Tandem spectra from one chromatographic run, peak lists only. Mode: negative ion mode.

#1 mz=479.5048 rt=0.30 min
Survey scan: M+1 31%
strong (>30%): 61.9885 116.9277 119.9467 124.0083 146.9668 154.9447 172.9571 239.9865 253.2129 311.1718 395.3923 417.2619 435.2085 451.3060 452.3305 461.3655
medium (5-30%): 181.9041 183.0070 187.0979 204.9246 223.9848 225.1515 227.2016 237.0413 255.2340 257.9420 277.9914 281.2555

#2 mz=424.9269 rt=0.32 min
strong (>30%): 59.0188 60.9890 61.9896 79.9520 83.0500 96.9625 99.0046 119.0204 126.9820 171.0698 188.9362 222.1169 222.9911 223.1339 224.8543 225.0651 225.2570 227.0152 227.2016 229.0184 229.2375 229.8251 230.0382 251.0752 255.2430 283.2552 325.1759 407.3008

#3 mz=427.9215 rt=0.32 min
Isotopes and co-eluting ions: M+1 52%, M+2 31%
strong (>30%): 61.9891 79.9602 96.9605 146.9676 255.2327 257.9362 339.2019 373.9465
medium (5-30%): 59.0172 116.9300 183.1067 241.0684 268.1327 295.9713 298.9816 299.9958 300.8897 304.9032 308.7754 308.9754 311.1778 338.9664 358.0849 365.9136 371.1418 372.9308 410.0661 410.9174

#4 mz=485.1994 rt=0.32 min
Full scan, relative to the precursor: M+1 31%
strong (>30%): 79.9602 80.9674 255.2327 400.8752 449.1988
medium (5-30%): 92.9308 140.0473 257.9317 301.8949 311.0514 311.1555 313.1890 316.9156 318.0098 318.9251 320.9310 325.1870 327.1769 331.2643 331.9270 338.0899 342.8246 343.0901 367.8651 423.2205 439.2882 466.8432 483.6741

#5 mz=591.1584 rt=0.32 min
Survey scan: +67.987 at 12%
strong (>30%): 73.0311 146.9624 257.9362 312.1826 463.1250 464.0600 464.8505 466.7795 466.9677 469.8084 474.0733 485.1866 489.0045 490.7557 491.4004 493.3867 495.4678 499.8317 501.2528 505.0986 509.1494 511.1554 525.2983 546.7974 548.0830 553.1547 555.1131 589.2660

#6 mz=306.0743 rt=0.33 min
strong (>30%): 61.9940 79.9558
medium (5-30%): 59.0177 87.0164 90.9909 96.9639 107.0378 119.0265 124.0051 134.0373 135.0218 135.8952 141.0144 152.0615 155.1495 167.1281 172.0232 179.9854 182.0633 189.0289 207.0524 219.0280 226.1310 227.9521 243.0549 270.0797

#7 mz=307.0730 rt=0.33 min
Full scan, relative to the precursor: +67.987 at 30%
strong (>30%): 79.9577
medium (5-30%): 42.0017 55.0184 59.0161 61.9902 78.9543 80.9118 83.0545 89.0290 95.9488 96.9632 98.0331 98.9256 108.0470 114.9267 116.9163 119.0181 124.0106 133.0766 143.0753 146.9659 149.0379 153.1003 155.1153 157.0113 204.9174 214.9179 264.0294

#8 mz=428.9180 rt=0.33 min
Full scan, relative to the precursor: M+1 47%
strong (>30%): 61.9880 78.9144 187.0872 191.0057 191.1417 194.8863 196.9517 279.2215 280.9525 300.0469 301.0360 301.1579 301.9290 304.1062 308.9433 311.1555 312.8484 314.2618 317.0832 323.2134 325.1845 328.8389 329.1396 332.2702 334.9499 336.8687 351.2437 410.9060

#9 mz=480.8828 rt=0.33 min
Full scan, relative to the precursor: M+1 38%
strong (>30%): 234.0916 257.9362 316.8630 409.2753 428.6760 429.1213
medium (5-30%): 96.9674 119.9443 121.9488 185.0629 226.0643 238.9805 248.9585 250.1351 255.2439 257.1446 267.0477 282.8708 285.0565 289.1139 297.0481 310.8952 311.1753 312.1826 322.9583 353.2376 354.1203 357.0140

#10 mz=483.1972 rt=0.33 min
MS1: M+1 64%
strong (>30%): 60.9940 79.9602 94.9315 112.9959 119.9582 126.0076 126.8957 139.0264 146.9693 151.9999 153.0343 171.1074 186.0411 206.0052 210.0976 235.0214 237.9237 254.9813 258.0016 258.9279 262.0739 339.2071 370.1922 372.0195 380.9851 382.9516 383.3147 420.8215

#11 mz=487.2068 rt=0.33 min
strong (>30%): 59.0140 61.9880 79.9577 119.9459 121.9395 122.9425 124.0043 143.1089 146.9642 152.9561 178.0627 194.8844 209.0520 213.1108 223.1684 263.0394 291.0406 322.9785 326.1381 327.0803 337.2454 340.1991 344.9276 355.0968 359.0962 363.0295 449.2286 483.1550

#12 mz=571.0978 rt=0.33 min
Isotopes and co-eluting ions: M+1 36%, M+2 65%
strong (>30%): 61.9880 81.9529 106.0174 119.9413 146.9676 150.9760 157.0976 223.1684 245.0800 254.9925 275.1319 297.1450 305.1904 309.0668 316.9781 320.8479 352.1740 362.0769 364.9438 372.9417 389.9159 404.8042 409.3919 412.9624 487.1635 487.3124 491.1013 534.7519

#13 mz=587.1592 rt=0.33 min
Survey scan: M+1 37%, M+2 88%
strong (>30%): 121.9426 134.8985 150.9967 172.9986 174.0927 197.0049 254.9746 255.2260 281.0750 369.0115 370.8441 423.1916 429.9834 430.7472 449.2137 451.9222 453.0492 462.9496 465.1990 477.0644 483.1674 502.1468 504.9407 507.1283 524.2103 524.7896 543.2935 549.1758

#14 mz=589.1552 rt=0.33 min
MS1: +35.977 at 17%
strong (>30%): 61.9891 92.9294 99.9598 119.9520 124.0028 146.9624 190.0145 207.0109 225.9164 233.0865 254.9880 258.0490 274.7893 293.1686 301.0335 314.1148 318.0048 331.1415 331.6787 335.0837 361.0775 372.8847 385.9164 418.9871 428.8419 449.2077 509.1367 587.1154

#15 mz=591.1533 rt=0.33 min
strong (>30%): 84.9970 146.9608 231.9400 246.0975 252.8204 254.9746 266.9283 288.8821 335.0528 340.0902 347.8517 347.9671 451.3369 467.1985 477.0030 485.7408 488.2218 490.0742 499.0057 501.1490 503.1550 503.4513 511.0601 511.2317 512.9521 516.8680 528.9927 589.1125

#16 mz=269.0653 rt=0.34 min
strong (>30%): 61.9896 79.9596 176.9348 251.0173
medium (5-30%): 42.0003 68.0180 81.9561 82.9745 86.0230 86.9719 111.0157 115.0782 126.9108 135.0103 135.8837 137.0147 137.9820 139.0505 141.0261 149.9822 154.9430 155.0830 171.1507 180.9577 183.0678 187.0422 189.0773 197.0277

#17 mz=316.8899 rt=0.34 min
strong (>30%): 61.9869 79.9577 146.9659 225.0070 255.2327 282.9890
medium (5-30%): 65.0170 70.0278 75.0066 78.9181 80.9181 81.9504 96.9563 116.9315 157.1346 161.0197 194.9020 213.9939 214.9983 235.9207 236.9189 239.1391 279.9076 281.9002 294.8964 298.8771 299.0375 313.8857

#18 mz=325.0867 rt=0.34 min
strong (>30%): 183.0078
medium (5-30%): 79.9615 126.9084 146.9676 184.0168 188.9332 225.0555 227.2025 261.2192
weak (<5%): 61.9913 80.9168 119.0472 157.1152 169.9989 197.0325 198.0300 226.0664 237.0617 239.0717 241.2211 244.9965 261.0897 263.2012 307.1354

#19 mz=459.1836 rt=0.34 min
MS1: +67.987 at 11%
strong (>30%): 325.1769
medium (5-30%): 59.0150 61.9814 79.9577 89.0264 94.9863 96.9591 99.0221 124.0090 125.0346 131.0724 140.0323 146.9573 171.1092 177.0253 183.0021 190.0591 193.9908 195.1454 205.0160 211.1439 326.0188 328.7802 334.8059 379.0537 379.2699 400.8526 423.2032

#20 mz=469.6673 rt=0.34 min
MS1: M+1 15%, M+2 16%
strong (>30%): 59.0140 61.9869 80.9674 119.9428 122.9783 126.0502 150.9932 197.0602 208.9890 220.1409 226.0305 227.1962 231.1510 255.2304 262.9277 286.9554 287.9490 298.1245 306.0601 309.9667 311.1604 319.7061 325.1794 329.0606 409.2412 423.1800 439.6505 459.3283

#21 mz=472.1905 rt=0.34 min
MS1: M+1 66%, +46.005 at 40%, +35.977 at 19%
strong (>30%): 61.9913 75.9638 78.9281 80.9168 126.9036 130.9356 146.9624 157.0095 172.0406 174.9393 178.0646 193.9986 197.0996 225.0133 248.9784 255.1541 259.9352 286.1133 288.0706 296.0656 298.0735 322.9027 326.0289 331.0648 333.0417 333.1905 335.0142 435.7902

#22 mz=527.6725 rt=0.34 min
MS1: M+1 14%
strong (>30%): 407.6564
medium (5-30%): 61.9902 112.9870 122.9736 137.0385 146.9659 167.0980 220.1451 235.9897 247.0751 248.0723 261.1261 275.1878 278.9750 281.1198 323.1932 326.1863 336.2191 358.8379 365.8276 367.9702 391.8719 393.2306 400.8836 436.3066 439.1880 447.8327 467.3292

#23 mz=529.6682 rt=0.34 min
strong (>30%): 439.6505

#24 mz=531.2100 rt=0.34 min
strong (>30%): 61.9924 350.9330 411.6726 433.2065 451.2294 469.6530 470.6586 473.2047 493.1121 495.1176
medium (5-30%): 78.9244 79.9627 89.0250 92.9267 96.9577 111.0579 143.9962 188.0399 195.0374 221.1575 235.1054 254.1674 255.2349 277.0045 284.9735 288.0301 289.8934 318.1476

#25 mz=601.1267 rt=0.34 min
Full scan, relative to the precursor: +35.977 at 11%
strong (>30%): 521.1356
medium (5-30%): 89.0237 94.9233 146.9608 180.0013 213.0431 220.8275 249.1048 253.2228 255.2372 283.1545 305.8683 335.8430 339.1941 363.2946 368.8874 379.1003 400.8611 408.9030 422.8939 494.9268 496.1437 497.1271 498.2369 499.9605 507.5999 511.2920 556.9953

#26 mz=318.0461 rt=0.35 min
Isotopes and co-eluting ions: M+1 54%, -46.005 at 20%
strong (>30%): 61.9907 237.9748
medium (5-30%): 45.9973 78.9187 79.9558 80.9149 89.0230 92.9314 94.0279 95.0322 96.9639 102.0678 107.0495 113.9353 116.0707 116.9262 117.9298 119.9513 122.0645 190.0892 207.9533 254.9602 256.2476 257.9330 281.9252 294.9026 299.0438 299.9534

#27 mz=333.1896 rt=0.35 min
strong (>30%): 61.9891
medium (5-30%): 41.0139 41.9962 59.0150 78.9144 79.9590 80.9636 81.9453 83.0455 96.9646 121.0272 140.0423 146.9608 153.0204 162.0682 162.9926 165.0119 234.9223 245.1131 249.0782 252.8472 253.0372 258.9234 260.9240 289.0900 294.9084 297.1401 305.1462

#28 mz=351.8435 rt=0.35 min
strong (>30%): 271.8619
medium (5-30%): 61.9891 79.9590 96.9549 113.0139 119.9474 145.8877 146.9659 148.0172 157.0694 167.0417 168.0403 171.0835 181.9353 185.9913 191.0679 229.0300 250.1173 254.8265 255.2394 256.2350 262.8662 264.0112 264.9711 272.0311 280.0134 280.9572 333.1674

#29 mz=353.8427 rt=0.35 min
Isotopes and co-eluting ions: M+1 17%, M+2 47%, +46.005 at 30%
strong (>30%): 273.8653
medium (5-30%): 42.0026 61.9891 78.9194 94.9288 96.9646 126.9068 188.9429 199.0041 256.2305 271.8758 273.0705 274.0583
weak (<5%): 80.9168 83.0494 89.0158 110.8995 114.0140 119.9443 125.9240 146.9659 183.0135 187.0892 193.9947 195.0040 196.9812 203.0088 207.0473

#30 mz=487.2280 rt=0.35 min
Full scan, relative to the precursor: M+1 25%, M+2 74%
strong (>30%): 79.9577 451.2234
medium (5-30%): 59.0118 80.9687 273.8722 415.2502

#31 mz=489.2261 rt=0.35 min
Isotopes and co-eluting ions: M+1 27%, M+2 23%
strong (>30%): 283.1096 451.2264 453.2227 487.1945
medium (5-30%): 79.9577 80.9636 311.1703 415.2588

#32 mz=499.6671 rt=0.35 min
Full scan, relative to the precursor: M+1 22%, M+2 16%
strong (>30%): 61.9880 283.1072 355.2107 439.3235 451.2264 453.2317 489.2066
medium (5-30%): 79.9564 85.9858 98.9536 124.9938 126.9749 137.9927 146.9590 188.9448 194.0554 197.0818 199.0081 217.9446 231.0356 267.8451 371.1472 380.3627 396.0642 399.1354 408.9655 415.2645 419.7728

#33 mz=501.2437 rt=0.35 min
strong (>30%): 61.9924 79.9514 80.9674 146.9386 226.9971 245.0448 355.1869 356.1861 356.9609 416.1614 421.1357 421.3117 429.2406 437.0907 439.3088 465.1990
medium (5-30%): 126.9005 139.0131 141.0152 155.9302 172.9986 194.9393 231.9893 254.9790 258.0874 264.9803 284.0798 285.1064

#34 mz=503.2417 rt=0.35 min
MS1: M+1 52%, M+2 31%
strong (>30%): 61.9880 79.9590 80.9143 96.9619 221.0844 369.1303 422.9517 425.8380 429.2377 431.2403 465.2020 467.2289 485.1804 501.0766 501.2276 501.6053
medium (5-30%): 41.9990 202.0948 208.0069 247.0618 249.0450 262.9710 271.2043 403.0785 418.0240 418.2079 419.2288 420.8849

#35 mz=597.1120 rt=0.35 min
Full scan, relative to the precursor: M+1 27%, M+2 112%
strong (>30%): 126.8989 341.1848 467.2259 502.9974 503.1739 516.7817 517.0789 517.2770 530.9662 534.6934
medium (5-30%): 96.9632 146.9624 157.0307 179.0542 198.9744 205.0261 209.1271 218.9873 221.1032 243.0120 255.2394 269.0655 472.7829 477.2578 480.9643 484.9576 486.8875 488.8896

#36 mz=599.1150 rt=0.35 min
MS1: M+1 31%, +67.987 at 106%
strong (>30%): 126.9036 519.1197
medium (5-30%): 61.9924 80.9168 146.9676 149.0191 169.9897 171.0136 185.9434 223.0844 250.1417 254.9948 256.8450 259.9828 268.8926 281.0208 297.1111 471.2625 473.0641 473.2811 474.7497 493.1870 496.1562 515.3005 517.1268 518.8060 563.0413 597.0764

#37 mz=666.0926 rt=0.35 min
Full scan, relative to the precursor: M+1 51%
strong (>30%): 61.9880 80.9105 86.0002 126.9036 137.9135 146.9693 204.9335 206.9158 220.9674 263.9313 268.9249 275.8573 325.1946 347.0188 359.9755 370.9930 386.2588 426.0294 456.9400 458.3169 479.8924 493.0559 519.1389 523.2133 533.2645 550.1642 562.2213 565.2041

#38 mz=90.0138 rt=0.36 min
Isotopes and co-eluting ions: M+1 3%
strong (>30%): 43.0201 59.9835 64.0062

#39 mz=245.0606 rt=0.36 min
strong (>30%): 165.0913
medium (5-30%): 79.9577

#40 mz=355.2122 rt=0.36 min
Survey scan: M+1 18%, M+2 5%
strong (>30%): 199.0061
medium (5-30%): 79.9590 200.0125 275.2368

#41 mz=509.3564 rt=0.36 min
strong (>30%): 79.9602 80.9636 382.9158
medium (5-30%): 96.9577 237.1093 243.0361 251.0382 253.0752 260.1120 264.0432 275.0270 283.2680 300.9775 330.7350 338.9586 351.9473 354.9168 356.9291 367.0139 369.0628 369.1816 371.1635 383.7055 384.1571 397.8702 411.2137 429.2436 451.2413

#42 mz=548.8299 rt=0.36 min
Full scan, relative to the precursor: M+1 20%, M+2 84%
strong (>30%): 468.8403
weak (<5%): 466.8402

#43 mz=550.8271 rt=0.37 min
strong (>30%): 470.8354
medium (5-30%): 468.8403

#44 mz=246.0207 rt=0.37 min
strong (>30%): 166.0497
medium (5-30%): 61.9891 79.9590 136.0533 163.0088 165.0913 213.0124 218.0069
weak (<5%): 95.0205 116.9315 123.9730 127.9840 132.0201 135.0160 137.0484 139.0512 148.0480 149.0499 160.0333 164.0169 175.0192 177.0197 187.0354 188.9796 200.9935 202.0468 242.0206

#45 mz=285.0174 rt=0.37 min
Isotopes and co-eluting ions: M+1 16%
strong (>30%): 257.0071
medium (5-30%): 59.0129 185.0228 201.0154 213.0185
weak (<5%): 173.0208 225.1588

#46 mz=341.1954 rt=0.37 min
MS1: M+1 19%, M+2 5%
strong (>30%): 96.9605 199.0081 261.0534 327.1693
medium (5-30%): 79.9590 80.9143 185.9971 200.0184 227.0394 260.9444 261.2373 323.2614

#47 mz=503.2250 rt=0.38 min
strong (>30%): 382.9103 410.1230 411.2878 467.2198
medium (5-30%): 61.9858 79.9590 80.9674 187.0085 241.0095 337.2041 385.9716 390.0740 390.3628 392.1251 393.2975 396.9121 397.1445 397.2986 397.9319 403.2760 410.8974 411.1254 418.1505 421.1992 423.0153 431.2403 459.1958 485.1835

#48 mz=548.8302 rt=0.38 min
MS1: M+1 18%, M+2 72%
strong (>30%): 468.8433
weak (<5%): 466.8493

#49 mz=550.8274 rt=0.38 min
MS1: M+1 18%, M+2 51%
strong (>30%): 470.8416
medium (5-30%): 468.8463

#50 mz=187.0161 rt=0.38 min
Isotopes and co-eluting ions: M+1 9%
strong (>30%): 46.9973 107.0516
medium (5-30%): 79.9564 93.0338 115.0231

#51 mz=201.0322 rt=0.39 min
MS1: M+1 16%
strong (>30%): 79.9564 121.0674
medium (5-30%): 107.0516 117.0333
weak (<5%): 115.0201

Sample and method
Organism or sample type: Haliotis discus hannai
Instrument: ABI Sciex 5600 TripleTOF
Sample: material: hepatopancreas; method: negative ion mode, HILIC; acclimation: 30 °C for 62 days; treatment: 31 °C acute heat for 3 hours; heat exposure: group H exposure to 31°C for 3hours; chromatography: HILIC; Acquity UPLC BEH Amide (100 x 2.1mm, 1.7µm)
Study: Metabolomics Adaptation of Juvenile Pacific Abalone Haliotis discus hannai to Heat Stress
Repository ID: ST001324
